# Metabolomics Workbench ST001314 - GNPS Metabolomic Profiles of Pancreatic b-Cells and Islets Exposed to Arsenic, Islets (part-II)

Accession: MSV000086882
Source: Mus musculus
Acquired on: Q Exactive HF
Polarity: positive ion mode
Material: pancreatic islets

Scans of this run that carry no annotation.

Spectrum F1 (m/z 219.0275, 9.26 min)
    84.9594 = 5
    88.0758 = 2
    156.9917 = 5
    160.9839 = 1
    165.0440 = 2
    172.9530 = 2
    172.9866 = 4
    173.0145 = 3
    175.0010 = 16
    178.0200 = 4
    186.9999 = 15
    189.0163 = 2
    190.9604 = 2
    190.9956 = 17
    191.0262 = 2
    191.0582 = 2
    191.9848 = 2
    200.9252 = 3
    203.1416 = 4
    205.0115 = 100
    205.0563 = 3
    219.0265 = 10

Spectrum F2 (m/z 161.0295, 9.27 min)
    80.9451 = 4
    88.0221 = 5
    96.9376 = 19
    97.0051 = 4
    103.9390 = 4
    113.0189 = 14
    114.9485 = 15
    115.0146 = 100
    116.9655 = 7
    119.0186 = 8
    121.9501 = 4
    127.0347 = 42
    129.0303 = 92
    130.9812 = 5
    132.9579 = 21
    133.0249 = 19
    133.0636 = 6
    146.9732 = 16
    146.9932 = 18
    147.0187 = 12
    147.0413 = 10
    159.0133 = 28

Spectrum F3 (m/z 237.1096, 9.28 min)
    84.9597 = 15
    90.9771 = 13
    123.0417 = 7
    144.9926 = 8
    163.0034 = 11
    163.0740 = 5
    174.9547 = 18
    177.0880 = 34
    179.1062 = 5
    188.9698 = 7
    190.9509 = 10
    190.9969 = 25
    192.9641 = 66
    193.9654 = 5
    204.9651 = 36
    205.0118 = 20
    205.9655 = 6
    206.9807 = 20
    208.9612 = 23
    218.9788 = 10
    222.9745 = 100
    223.9733 = 7

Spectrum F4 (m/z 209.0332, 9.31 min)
    84.9596 = 100
    98.9865 = 7
    100.9579 = 2
    101.9865 = 2
    102.9700 = 16
    117.0002 = 4
    119.9971 = 1
    120.9810 = 4
    131.0023 = 1
    135.0073 = 2
    144.9906 = 14
    145.9671 = 1
    149.0115 = 3
    162.9997 = 34
    163.9774 = 1
    167.0230 = 1
    177.0098 = 5
    181.0095 = 4
    191.1067 = 1
    195.0208 = 1

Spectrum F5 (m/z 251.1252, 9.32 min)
    84.9593 = 6
    98.9840 = 20
    123.0416 = 11
    153.0521 = 20
    163.0730 = 9
    174.9531 = 6
    188.9689 = 34
    192.9640 = 12
    193.0664 = 8
    195.0606 = 12
    204.9656 = 6
    205.0118 = 17
    206.9798 = 100
    207.9798 = 10
    218.9805 = 37
    220.9960 = 7
    223.0135 = 10
    224.9917 = 5
    236.9908 = 70
    237.9920 = 6
    241.0220 = 10
    251.1252 = 68

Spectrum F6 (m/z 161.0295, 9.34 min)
    88.0215 = 5
    96.9378 = 19
    97.0042 = 4
    103.9391 = 4
    113.0190 = 14
    114.9482 = 15
    115.0145 = 100
    116.9656 = 7
    119.0187 = 7
    119.9505 = 4
    127.0346 = 43
    128.9637 = 4
    129.0303 = 93
    130.9821 = 5
    132.9582 = 22
    133.0251 = 21
    133.0617 = 5
    146.9732 = 15
    146.9931 = 16
    147.0184 = 11
    147.0411 = 9
    159.0133 = 28

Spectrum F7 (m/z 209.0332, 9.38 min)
    84.9597 = 100
    98.9866 = 7
    100.9586 = 2
    101.9865 = 2
    102.9703 = 15
    116.9834 = 1
    117.0005 = 3
    120.9805 = 4
    131.0024 = 1
    135.0090 = 2
    144.9906 = 12
    145.9671 = 1
    149.0114 = 2
    163.0005 = 32
    163.9785 = 1
    177.0098 = 5
    181.0081 = 4

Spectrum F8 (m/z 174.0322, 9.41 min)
    80.9451 = 3
    81.9451 = 4
    98.9594 = 17
    114.9639 = 7
    116.9661 = 6
    117.9661 = 8
    118.9628 = 3
    130.9820 = 5
    131.9821 = 11
    132.0809 = 9
    132.9790 = 5
    142.0022 = 3
    142.9494 = 3
    145.9979 = 7
    146.9954 = 2
    157.9982 = 7
    159.0148 = 12
    159.1052 = 3
    160.0140 = 100
    160.9651 = 4
    161.0103 = 37
    174.0319 = 6

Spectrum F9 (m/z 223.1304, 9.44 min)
    84.9596 = 24
    90.9481 = 8
    104.9513 = 5
    105.9353 = 7
    127.9571 = 6
    145.9665 = 22
    149.0252 = 5
    149.9618 = 11
    159.9838 = 5
    162.9977 = 8
    163.0292 = 10
    163.9763 = 20
    165.0906 = 7
    167.9721 = 5
    177.9636 = 25
    177.9950 = 9
    191.0253 = 11
    191.1042 = 36
    191.9792 = 5
    195.9784 = 10
    208.9569 = 5
    223.1324 = 100

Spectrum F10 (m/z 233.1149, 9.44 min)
    60.0811 = 2
    84.9605 = 4
    92.9701 = 1
    136.9315 = 2
    156.9928 = 2
    158.9289 = 2
    169.0224 = 2
    171.0083 = 5
    172.9511 = 6
    175.0003 = 9
    186.9657 = 3
    187.0026 = 5
    189.0176 = 15
    201.0174 = 9
    204.9691 = 3
    205.0096 = 23
    218.9579 = 2
    219.0278 = 52
    233.1162 = 100

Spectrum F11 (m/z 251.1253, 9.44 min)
    84.9596 = 7
    98.9842 = 24
    174.9542 = 8
    187.0004 = 3
    188.9689 = 41
    192.9645 = 16
    202.9859 = 4
    204.9652 = 6
    205.0120 = 18
    206.9797 = 100
    207.0245 = 3
    207.9813 = 8
    218.9819 = 34
    219.9806 = 3
    220.9958 = 11
    222.9750 = 8
    223.0170 = 4
    232.9981 = 4
    236.9398 = 4
    236.9905 = 67
    237.9908 = 5
    251.1256 = 65

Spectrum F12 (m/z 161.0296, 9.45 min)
    80.9450 = 3
    88.0219 = 5
    96.9375 = 21
    97.0046 = 4
    102.9478 = 3
    103.9393 = 3
    113.0190 = 14
    114.9482 = 14
    115.0145 = 100
    116.9653 = 6
    119.0155 = 8
    127.0345 = 43
    129.0302 = 94
    130.9810 = 5
    132.9580 = 21
    133.0251 = 22
    133.0624 = 5
    146.9732 = 18
    146.9930 = 15
    147.0185 = 10
    147.0408 = 11
    159.0133 = 26

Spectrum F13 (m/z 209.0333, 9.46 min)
    83.0492 = 5
    84.9596 = 100
    98.9866 = 6
    100.9584 = 2
    101.9861 = 2
    102.9702 = 16
    116.9835 = 1
    116.9974 = 3
    120.9807 = 4
    135.0082 = 2
    144.9491 = 1
    144.9904 = 11
    145.9678 = 1
    149.0115 = 2
    162.9595 = 1
    162.9989 = 33
    163.9785 = 2
    177.0099 = 5
    181.0065 = 4

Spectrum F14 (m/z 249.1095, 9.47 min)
    56.9647 = 17
    84.9598 = 56
    165.0489 = 45
    186.9779 = 19
    189.0836 = 23
    192.9101 = 37
    201.1473 = 19
    202.8960 = 43
    202.9831 = 22
    203.0234 = 73
    204.9827 = 88
    205.9816 = 45
    216.9878 = 36
    219.8223 = 35
    220.9068 = 100
    221.0316 = 44
    234.9541 = 45
    235.0021 = 54
    235.9967 = 24
    238.9177 = 29

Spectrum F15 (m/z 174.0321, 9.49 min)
    80.9449 = 3
    81.9449 = 4
    98.9593 = 16
    114.9641 = 7
    116.9662 = 6
    117.9658 = 7
    118.0656 = 2
    118.9631 = 3
    130.9817 = 5
    131.9815 = 10
    132.0808 = 11
    132.9783 = 4
    142.0022 = 3
    142.9504 = 3
    145.9978 = 7
    157.9982 = 6
    159.0149 = 11
    159.1036 = 3
    160.0139 = 100
    160.9635 = 5
    161.0100 = 36
    174.0318 = 6

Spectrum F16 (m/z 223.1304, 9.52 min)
    84.9595 = 22
    90.9474 = 8
    105.9351 = 6
    127.9559 = 5
    145.9666 = 17
    149.0235 = 6
    149.9635 = 7
    159.9857 = 4
    162.9962 = 10
    163.0290 = 10
    163.9764 = 18
    165.0898 = 7
    165.9567 = 4
    177.9642 = 29
    177.9948 = 9
    181.9912 = 6
    191.0241 = 8
    191.1045 = 36
    191.9829 = 7
    195.9787 = 8
    208.9567 = 4
    223.1325 = 100

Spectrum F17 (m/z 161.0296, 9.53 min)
    88.0212 = 5
    96.9375 = 21
    103.9389 = 4
    113.0188 = 16
    114.9484 = 15
    115.0145 = 100
    116.9656 = 7
    119.0182 = 7
    119.0322 = 4
    119.9506 = 3
    121.9503 = 4
    127.0345 = 44
    129.0302 = 91
    130.9815 = 4
    132.9581 = 22
    133.0251 = 20
    133.0629 = 5
    146.9732 = 16
    146.9928 = 14
    147.0186 = 11
    147.0407 = 10
    159.0134 = 26

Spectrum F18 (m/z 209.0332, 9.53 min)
    84.9596 = 100
    98.9864 = 6
    100.9583 = 2
    101.9864 = 2
    102.9701 = 16
    117.0002 = 3
    119.9969 = 1
    120.9807 = 4
    131.0028 = 1
    135.0119 = 2
    144.9907 = 12
    145.9678 = 1
    149.0118 = 3
    162.9596 = 2
    162.9995 = 35
    163.9786 = 1
    177.0085 = 5
    181.0077 = 5
    195.0205 = 1

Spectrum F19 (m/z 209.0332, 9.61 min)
    84.9596 = 100
    98.9865 = 6
    100.9584 = 2
    101.9863 = 2
    102.9702 = 15
    116.9834 = 1
    117.0005 = 3
    120.9807 = 4
    131.0023 = 1
    134.9955 = 1
    135.0085 = 2
    144.9906 = 12
    149.0115 = 3
    163.0004 = 34
    163.9778 = 2
    177.0081 = 5
    181.0067 = 4

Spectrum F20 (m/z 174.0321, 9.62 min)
    80.9447 = 3
    81.9450 = 4
    98.9592 = 17
    114.9641 = 7
    116.9660 = 6
    117.9661 = 8
    118.0640 = 2
    118.9633 = 3
    130.9818 = 5
    131.9821 = 10
    132.0806 = 10
    132.9783 = 5
    142.0031 = 3
    142.9491 = 3
    145.9977 = 7
    146.9943 = 3
    157.9977 = 7
    159.0146 = 12
    160.0139 = 100
    160.9641 = 5
    161.0100 = 39
    174.0324 = 6

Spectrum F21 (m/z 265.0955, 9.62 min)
    84.9596 = 13
    113.9762 = 4
    155.0387 = 6
    158.9284 = 4
    173.0483 = 23
    187.0052 = 4
    190.9846 = 5
    191.0588 = 100
    202.9848 = 9
    205.0745 = 8
    209.0692 = 29
    219.0551 = 28
    220.0394 = 17
    220.9950 = 19
    232.9270 = 14
    232.9973 = 6
    234.0526 = 6
    237.0640 = 21
    237.9080 = 4
    238.0484 = 10
    250.9384 = 7
    251.0051 = 9

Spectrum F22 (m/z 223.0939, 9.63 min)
    84.9596 = 36
    90.9470 = 15
    99.0797 = 12
    105.9343 = 12
    127.9558 = 13
    145.9662 = 33
    149.0226 = 14
    149.9614 = 21
    162.9946 = 15
    163.0280 = 15
    163.9769 = 32
    177.9647 = 56
    177.9940 = 11
    182.0310 = 17
    191.0224 = 19
    191.0589 = 27
    191.1030 = 73
    191.9797 = 12
    195.0518 = 13
    195.9772 = 18
    209.0985 = 14
    223.0922 = 100

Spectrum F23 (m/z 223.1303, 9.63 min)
    84.9596 = 26
    90.9486 = 7
    99.0811 = 7
    105.9360 = 8
    145.9653 = 22
    149.9640 = 11
    159.9836 = 7
    162.9995 = 11
    163.0304 = 13
    163.9768 = 27
    177.9644 = 36
    177.9954 = 10
    181.9921 = 7
    182.0339 = 13
    191.0248 = 10
    191.0615 = 28
    191.1064 = 43
    191.9828 = 9
    195.0535 = 9
    195.9796 = 11
    209.1039 = 9
    223.1339 = 100

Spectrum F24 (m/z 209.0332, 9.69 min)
    84.9596 = 100
    98.9865 = 7
    100.9585 = 3
    101.9859 = 2
    102.9702 = 12
    116.9999 = 3
    120.9805 = 2
    131.0013 = 1
    144.9474 = 1
    144.9903 = 15
    145.9665 = 1
    149.0117 = 3
    163.0005 = 31
    177.0104 = 4
    181.0076 = 4

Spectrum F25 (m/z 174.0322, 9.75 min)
    80.9452 = 3
    81.9447 = 4
    98.9593 = 19
    114.9639 = 9
    116.9660 = 6
    117.9661 = 7
    118.0650 = 3
    118.9629 = 3
    130.9818 = 5
    131.9812 = 11
    132.0807 = 10
    132.9782 = 4
    142.9495 = 4
    145.9980 = 8
    146.9946 = 3
    157.9980 = 6
    159.0147 = 12
    159.1044 = 3
    160.0139 = 100
    160.9638 = 6
    161.0102 = 37
    174.0316 = 6

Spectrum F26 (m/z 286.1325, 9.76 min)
    62.9995 = 4
    84.9595 = 7
    98.9838 = 7
    124.9999 = 6
    160.9767 = 6
    162.9733 = 3
    224.9636 = 4
    230.9579 = 2
    236.1005 = 2
    240.9306 = 6
    254.1069 = 36
    255.1000 = 4
    258.8798 = 3
    272.0485 = 4
    272.1162 = 100
    272.9503 = 3
    273.1124 = 7
    286.1328 = 12

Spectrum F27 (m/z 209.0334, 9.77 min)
    84.9597 = 100
    98.9865 = 6
    100.9583 = 3
    101.9865 = 2
    102.9701 = 12
    117.0002 = 3
    119.9968 = 1
    120.9809 = 3
    131.0009 = 1
    134.9959 = 1
    135.0095 = 1
    144.9904 = 13
    145.9671 = 2
    149.0125 = 2
    162.9593 = 2
    162.9989 = 30
    163.9763 = 1
    177.0074 = 5
    181.0081 = 4

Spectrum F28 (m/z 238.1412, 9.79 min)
    84.9594 = 6
    90.9771 = 5
    139.0773 = 3
    176.9513 = 3
    193.0022 = 3
    193.9639 = 6
    194.9623 = 5
    223.9320 = 3
    223.9730 = 15
    224.9720 = 12
    225.0428 = 6
    238.1429 = 100

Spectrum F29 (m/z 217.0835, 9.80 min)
    80.9479 = 9
    97.1011 = 13
    107.0861 = 4
    125.0955 = 21
    135.0791 = 5
    154.9963 = 9
    155.0730 = 4
    157.0163 = 4
    158.9899 = 4
    160.9174 = 7
    170.9887 = 6
    173.0050 = 16
    174.9878 = 4
    185.0056 = 33
    186.9708 = 9
    187.0193 = 4
    189.0003 = 23
    199.0208 = 6
    202.9655 = 25
    203.0181 = 100
    203.1274 = 15
    204.0176 = 7

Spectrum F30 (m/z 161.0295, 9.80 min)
    88.0218 = 5
    96.9377 = 22
    97.0050 = 3
    113.0189 = 14
    114.9483 = 15
    115.0145 = 100
    116.0530 = 4
    116.9655 = 6
    119.0187 = 7
    119.9509 = 3
    127.0345 = 43
    129.0303 = 93
    130.9819 = 4
    132.9582 = 23
    133.0247 = 20
    133.0620 = 4
    144.9980 = 4
    146.9736 = 18
    146.9933 = 13
    147.0180 = 11
    147.0411 = 10
    159.0129 = 24

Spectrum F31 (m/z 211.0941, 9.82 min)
    80.9478 = 13
    84.9606 = 10
    86.9550 = 6
    104.9622 = 6
    107.0846 = 5
    123.0417 = 11
    126.1591 = 5
    132.9018 = 12
    132.9588 = 14
    146.9913 = 5
    150.9689 = 13
    151.1114 = 9
    153.0537 = 32
    157.0193 = 5
    166.0608 = 7
    179.1030 = 6
    181.0491 = 30
    182.9786 = 5
    193.1235 = 10
    195.0519 = 6
    196.9965 = 12
    211.0923 = 100

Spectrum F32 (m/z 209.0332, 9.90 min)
    84.9596 = 100
    98.9866 = 7
    100.9580 = 3
    101.9865 = 2
    102.9701 = 16
    117.0000 = 3
    120.9807 = 3
    134.9974 = 1
    135.0069 = 2
    144.9905 = 12
    145.9669 = 1
    149.0119 = 3
    162.9597 = 2
    162.9991 = 31
    163.9782 = 1
    177.0082 = 5
    181.0084 = 4

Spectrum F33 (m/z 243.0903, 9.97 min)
    84.9593 = 14
    102.0913 = 8
    132.9026 = 10
    146.9745 = 8
    181.9162 = 21
    183.9104 = 11
    184.9121 = 22
    185.0844 = 13
    185.9089 = 10
    186.9397 = 8
    196.9192 = 30
    196.9634 = 10
    199.9294 = 14
    202.9211 = 17
    203.0948 = 32
    210.9389 = 31
    211.0621 = 17
    214.9301 = 32
    214.9744 = 8
    228.9482 = 37
    229.0741 = 100
    243.0870 = 18

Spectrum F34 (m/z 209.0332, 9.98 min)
    84.9596 = 100
    98.9865 = 6
    100.9578 = 2
    101.9863 = 1
    102.9701 = 14
    116.9999 = 3
    120.9803 = 3
    131.0027 = 1
    135.0084 = 2
    144.9904 = 12
    145.9673 = 1
    149.0134 = 2
    162.9596 = 2
    162.9989 = 31
    163.9790 = 1
    177.0087 = 5
    181.0087 = 4
    195.0198 = 1

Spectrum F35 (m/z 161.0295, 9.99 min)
    96.9375 = 24
    97.0039 = 5
    102.9483 = 4
    103.9399 = 4
    113.0190 = 15
    114.9482 = 14
    115.0145 = 100
    116.9653 = 6
    119.0183 = 7
    119.0324 = 4
    119.9513 = 3
    127.0345 = 42
    129.0302 = 96
    130.9814 = 3
    132.9583 = 24
    133.0248 = 21
    133.0631 = 5
    146.9738 = 19
    146.9934 = 10
    147.0186 = 12
    147.0411 = 9
    159.0134 = 21

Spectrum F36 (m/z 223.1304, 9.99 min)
    74.9528 = 10
    84.9597 = 44
    90.9474 = 17
    105.9348 = 15
    123.9465 = 12
    127.9571 = 8
    145.9666 = 41
    149.0236 = 13
    149.9611 = 14
    159.9836 = 11
    162.9969 = 17
    163.0285 = 19
    163.1121 = 18
    163.9774 = 45
    167.9725 = 8
    177.9646 = 56
    177.9949 = 17
    191.0260 = 21
    191.1050 = 35
    191.9815 = 14
    195.9766 = 16
    223.1340 = 100

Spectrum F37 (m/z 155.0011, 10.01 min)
    60.0809 = 7
    80.9925 = 3
    90.9030 = 4
    95.0082 = 6
    95.0854 = 2
    99.0032 = 10
    104.9636 = 1
    106.9435 = 8
    108.9590 = 9
    109.1008 = 2
    111.0230 = 3
    113.0188 = 100
    122.9295 = 2
    122.9750 = 2
    123.0028 = 9
    124.9536 = 2
    127.0343 = 11
    136.9536 = 1
    140.9406 = 4
    141.0133 = 54

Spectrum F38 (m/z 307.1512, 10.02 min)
    56.9648 = 6
    71.0925 = 2
    84.9598 = 11
    158.9273 = 4
    173.0950 = 4
    176.9375 = 2
    186.9234 = 5
    193.0824 = 2
    204.9333 = 3
    214.9161 = 4
    216.9019 = 3
    229.0755 = 8
    232.9280 = 20
    246.9495 = 3
    247.0844 = 11
    250.9401 = 11
    260.8917 = 3
    265.0941 = 3
    275.0617 = 4
    278.8987 = 4
    307.1514 = 100

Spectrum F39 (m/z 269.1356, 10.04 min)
    50.9445 = 2
    80.9466 = 5
    84.9596 = 13
    99.0513 = 3
    123.0412 = 5
    181.0846 = 3
    192.9630 = 4
    195.0992 = 5
    204.8893 = 5
    217.8716 = 7
    222.9002 = 7
    222.9761 = 8
    228.9079 = 3
    240.9099 = 18
    254.9267 = 4
    255.8971 = 4
    269.1366 = 100

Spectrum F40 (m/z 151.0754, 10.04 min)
    56.9425 = 8
    68.9822 = 6
    72.9371 = 17
    74.9527 = 6
    84.9597 = 9
    86.9536 = 26
    86.9643 = 5
    86.9927 = 4
    88.9324 = 3
    88.9684 = 29
    89.9397 = 3
    90.9476 = 14
    101.0084 = 8
    102.9475 = 19
    104.9633 = 100
    105.0031 = 3
    118.9790 = 24
    119.0188 = 26
    122.9739 = 19
    123.0435 = 3
    136.9897 = 16
    137.0272 = 4

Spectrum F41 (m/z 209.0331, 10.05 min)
    84.9596 = 100
    98.9864 = 6
    100.9577 = 3
    101.9861 = 2
    102.9701 = 13
    117.0000 = 4
    120.9810 = 3
    131.0023 = 1
    135.0072 = 1
    144.9903 = 13
    145.9667 = 2
    149.0120 = 3
    162.9987 = 29
    177.0084 = 5
    181.0080 = 4

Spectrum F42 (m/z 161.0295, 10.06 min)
    88.0214 = 4
    96.9376 = 24
    97.0044 = 4
    103.9393 = 4
    105.0033 = 4
    113.0188 = 15
    114.9483 = 15
    115.0146 = 100
    116.9657 = 5
    119.0185 = 6
    119.0324 = 3
    119.9508 = 4
    127.0346 = 43
    129.0303 = 87
    132.9582 = 22
    133.0249 = 19
    133.0636 = 5
    146.9738 = 20
    146.9937 = 9
    147.0173 = 10
    147.0410 = 11
    159.0131 = 20

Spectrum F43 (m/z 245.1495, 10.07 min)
    55.9346 = 4
    84.9601 = 6
    157.0968 = 11
    168.9250 = 4
    168.9744 = 3
    183.9120 = 60
    185.9281 = 7
    186.9369 = 5
    198.9877 = 8
    199.9434 = 18
    201.9226 = 29
    203.9378 = 13
    213.0008 = 2
    213.0419 = 4
    213.9590 = 19
    217.0334 = 4
    217.9536 = 36
    219.9324 = 8
    230.9537 = 2
    231.0507 = 8
    231.9694 = 19
    245.1503 = 100

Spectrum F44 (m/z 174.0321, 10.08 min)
    80.9450 = 3
    81.9450 = 4
    98.9594 = 19
    114.9642 = 7
    116.9661 = 6
    117.9661 = 7
    118.0660 = 3
    118.9630 = 4
    130.9822 = 5
    131.9817 = 10
    132.0810 = 10
    132.9785 = 4
    142.9504 = 3
    145.9980 = 7
    146.9953 = 3
    157.9976 = 6
    159.0145 = 11
    159.1043 = 3
    160.0140 = 100
    160.9639 = 5
    161.0102 = 37
    174.0312 = 7

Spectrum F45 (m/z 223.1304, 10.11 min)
    84.9597 = 30
    90.9473 = 10
    104.9495 = 7
    105.9347 = 9
    127.9559 = 12
    145.9665 = 30
    149.0237 = 9
    149.9608 = 11
    159.9813 = 12
    162.9958 = 6
    163.0279 = 18
    163.9770 = 34
    167.9712 = 7
    177.9639 = 41
    177.9942 = 13
    181.9896 = 11
    191.0238 = 17
    191.1049 = 25
    191.9805 = 10
    195.9768 = 11
    219.9901 = 6
    223.1341 = 100

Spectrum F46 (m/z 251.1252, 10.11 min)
    84.9586 = 5
    98.9841 = 22
    140.9984 = 6
    158.9288 = 2
    174.9533 = 5
    174.9910 = 4
    176.9676 = 4
    188.9690 = 28
    191.0594 = 3
    192.9614 = 10
    193.0818 = 3
    204.9686 = 3
    205.0105 = 15
    206.9798 = 78
    207.9791 = 6
    218.9805 = 28
    219.0529 = 13
    220.9942 = 7
    222.9717 = 7
    236.9903 = 55
    237.9891 = 5
    251.1230 = 100

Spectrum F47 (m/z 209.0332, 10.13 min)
    84.9596 = 100
    98.9865 = 7
    100.9582 = 2
    101.9860 = 2
    102.9702 = 16
    116.9834 = 1
    116.9972 = 3
    120.9811 = 4
    131.0019 = 1
    135.0070 = 2
    144.9904 = 12
    145.9667 = 1
    149.0119 = 3
    162.9597 = 1
    162.9989 = 30
    163.9781 = 1
    177.0092 = 5
    181.0079 = 4

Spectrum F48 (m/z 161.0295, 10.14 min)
    80.9447 = 3
    96.9376 = 21
    97.0043 = 4
    103.9390 = 3
    105.0028 = 4
    113.0188 = 15
    114.9484 = 13
    115.0145 = 100
    116.9646 = 4
    119.0183 = 6
    127.0345 = 41
    128.9638 = 3
    129.0301 = 94
    130.9811 = 3
    132.9583 = 26
    133.0248 = 17
    133.0643 = 4
    146.9733 = 18
    146.9930 = 9
    147.0171 = 11
    147.0406 = 10
    159.0127 = 20

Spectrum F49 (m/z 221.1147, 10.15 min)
    84.9595 = 24
    90.9766 = 71
    102.9703 = 3
    105.0329 = 3
    106.0862 = 27
    119.0872 = 3
    144.0815 = 3
    169.0769 = 6
    170.0850 = 9
    174.9960 = 5
    175.0294 = 8
    180.0351 = 8
    184.9775 = 3
    190.0350 = 3
    192.9859 = 5
    203.0635 = 49
    203.1037 = 4
    206.9325 = 5
    207.0115 = 10
    207.0529 = 3
    221.1151 = 100

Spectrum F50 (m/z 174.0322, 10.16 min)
    80.9448 = 3
    81.9449 = 4
    98.9594 = 21
    114.9642 = 8
    116.9662 = 6
    117.9659 = 7
    118.0652 = 3
    118.9628 = 4
    130.9817 = 5
    131.9822 = 10
    132.0809 = 11
    132.9783 = 5
    142.9493 = 4
    145.9982 = 8
    146.9947 = 3
    157.9978 = 6
    159.0151 = 11
    159.1035 = 3
    160.0140 = 100
    160.9634 = 6
    161.0101 = 37
    174.0316 = 7

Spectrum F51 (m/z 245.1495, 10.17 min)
    55.9344 = 3
    84.9597 = 5
    157.0970 = 11
    167.9176 = 2
    168.9257 = 4
    168.9756 = 3
    183.9119 = 53
    185.9271 = 6
    186.9362 = 4
    198.9857 = 8
    199.9433 = 17
    201.9225 = 24
    203.9379 = 13
    213.0002 = 2
    213.9591 = 18
    217.0332 = 4
    217.9539 = 31
    219.9321 = 8
    230.9580 = 3
    231.0521 = 6
    231.9701 = 18
    245.1500 = 100

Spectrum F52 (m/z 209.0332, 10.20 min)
    84.9597 = 100
    98.9867 = 6
    100.9582 = 2
    101.9865 = 2
    102.9702 = 15
    116.9836 = 1
    116.9976 = 3
    120.9809 = 4
    131.0019 = 1
    134.9973 = 1
    135.0085 = 2
    144.9905 = 11
    145.9668 = 2
    149.0115 = 2
    162.9597 = 2
    162.9992 = 33
    163.9779 = 1
    177.0109 = 5
    181.0058 = 4

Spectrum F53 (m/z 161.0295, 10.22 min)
    88.0210 = 3
    96.9374 = 19
    97.0038 = 4
    102.9477 = 3
    103.9382 = 3
    113.0188 = 14
    114.9481 = 13
    115.0144 = 100
    116.9659 = 5
    119.0156 = 7
    119.9501 = 3
    127.0344 = 40
    129.0301 = 89
    130.9814 = 3
    132.9583 = 21
    133.0245 = 21
    133.0618 = 4
    146.9732 = 19
    146.9931 = 9
    147.0173 = 9
    147.0405 = 12
    159.0131 = 17

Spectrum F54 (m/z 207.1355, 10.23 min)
    84.9599 = 34
    98.9595 = 33
    99.9611 = 6
    102.9701 = 8
    128.9569 = 7
    142.9506 = 20
    145.9623 = 7
    146.9677 = 22
    146.9961 = 9
    160.9609 = 37
    161.0113 = 6
    164.9801 = 18
    165.0037 = 17
    175.0263 = 6
    177.9572 = 8
    178.9564 = 35
    179.9547 = 9
    190.0302 = 6
    192.9683 = 30
    193.0055 = 9
    193.9722 = 7
    207.1362 = 100

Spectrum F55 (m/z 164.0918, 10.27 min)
    56.9424 = 10
    72.9371 = 21
    74.9527 = 15
    86.9527 = 8
    87.9716 = 7
    88.9683 = 26
    90.9476 = 27
    99.9351 = 31
    101.0083 = 13
    102.9476 = 7
    104.9633 = 100
    105.9348 = 15
    117.9458 = 37
    118.9427 = 14
    119.0189 = 52
    122.9739 = 22
    131.9613 = 11
    132.9582 = 26
    135.9565 = 12
    137.0292 = 9
    149.9731 = 9
    150.9687 = 26

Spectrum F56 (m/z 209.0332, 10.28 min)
    84.9597 = 100
    98.9866 = 6
    100.9585 = 3
    101.9863 = 2
    102.9703 = 15
    116.9834 = 1
    116.9974 = 3
    120.9809 = 3
    131.0027 = 1
    134.9974 = 2
    144.9903 = 10
    145.9673 = 1
    149.0120 = 2
    162.9596 = 2
    162.9987 = 27
    177.0096 = 5
    181.0088 = 4

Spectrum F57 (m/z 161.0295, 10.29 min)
    88.0214 = 3
    96.9375 = 20
    97.0035 = 4
    102.9485 = 3
    113.0191 = 15
    114.9485 = 14
    115.0144 = 100
    116.0530 = 3
    116.9664 = 4
    119.0186 = 6
    119.0324 = 3
    119.9512 = 4
    127.0345 = 42
    129.0301 = 96
    132.9582 = 22
    133.0249 = 20
    133.0620 = 4
    146.9707 = 17
    146.9936 = 8
    147.0172 = 9
    147.0414 = 13
    159.0129 = 17

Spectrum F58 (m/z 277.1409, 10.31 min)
    70.9945 = 2
    84.9596 = 5
    123.0427 = 3
    163.0290 = 2
    165.0485 = 3
    181.0101 = 2
    189.0440 = 2
    202.0562 = 3
    203.0628 = 16
    231.0514 = 4
    235.0352 = 14
    235.0822 = 3
    244.9221 = 2
    245.0769 = 12
    248.9298 = 3
    262.9314 = 3
    263.0638 = 5
    270.2212 = 2
    277.1387 = 100

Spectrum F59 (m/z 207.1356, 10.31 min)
    73.0648 = 7
    84.9595 = 46
    98.9597 = 49
    102.9708 = 9
    128.9576 = 7
    128.9882 = 7
    142.9490 = 27
    146.9676 = 23
    146.9948 = 11
    160.9603 = 49
    161.0085 = 7
    161.9620 = 9
    164.9785 = 22
    165.0081 = 18
    177.9569 = 10
    178.9583 = 47
    178.9943 = 9
    179.9584 = 15
    192.9677 = 41
    193.0065 = 13
    193.9725 = 10
    207.1373 = 100

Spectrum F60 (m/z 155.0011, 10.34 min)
    60.0810 = 6
    80.9929 = 3
    90.9034 = 4
    95.0083 = 5
    95.0862 = 1
    97.0079 = 1
    99.0033 = 11
    106.9435 = 9
    108.9590 = 9
    108.9907 = 1
    109.1015 = 1
    111.0235 = 2
    113.0189 = 100
    120.9593 = 1
    122.9291 = 2
    122.9750 = 2
    123.0032 = 9
    124.9544 = 1
    127.0346 = 11
    140.9413 = 3
    141.0135 = 57

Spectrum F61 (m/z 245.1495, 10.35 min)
    55.9347 = 3
    84.9594 = 5
    157.0974 = 8
    167.9201 = 3
    168.9259 = 3
    183.9120 = 45
    185.9274 = 5
    186.9370 = 3
    198.9859 = 6
    199.9434 = 17
    201.9224 = 24
    203.9387 = 10
    212.9461 = 3
    212.9999 = 2
    213.9596 = 15
    217.0315 = 3
    217.9538 = 30
    219.9333 = 7
    230.9578 = 4
    231.0498 = 7
    231.9694 = 16
    245.1504 = 100

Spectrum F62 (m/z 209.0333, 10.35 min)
    84.9597 = 100
    98.9865 = 6
    100.9583 = 3
    101.9864 = 2
    102.9702 = 16
    117.0004 = 4
    119.9968 = 1
    120.9809 = 3
    131.0006 = 1
    134.9972 = 2
    135.0087 = 2
    144.9906 = 11
    145.9666 = 1
    149.0120 = 3
    162.9994 = 33
    177.0099 = 5
    181.0088 = 5
    195.0218 = 1

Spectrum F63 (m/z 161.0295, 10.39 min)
    88.0212 = 4
    96.9376 = 20
    102.9478 = 3
    113.0189 = 14
    114.9483 = 14
    115.0144 = 100
    116.9651 = 5
    119.0153 = 6
    119.9509 = 4
    121.9501 = 3
    127.0344 = 41
    128.9634 = 3
    129.0302 = 97
    130.9815 = 3
    132.9581 = 20
    133.0248 = 18
    133.0643 = 3
    146.9706 = 17
    146.9931 = 8
    147.0172 = 9
    147.0406 = 11
    159.0132 = 16
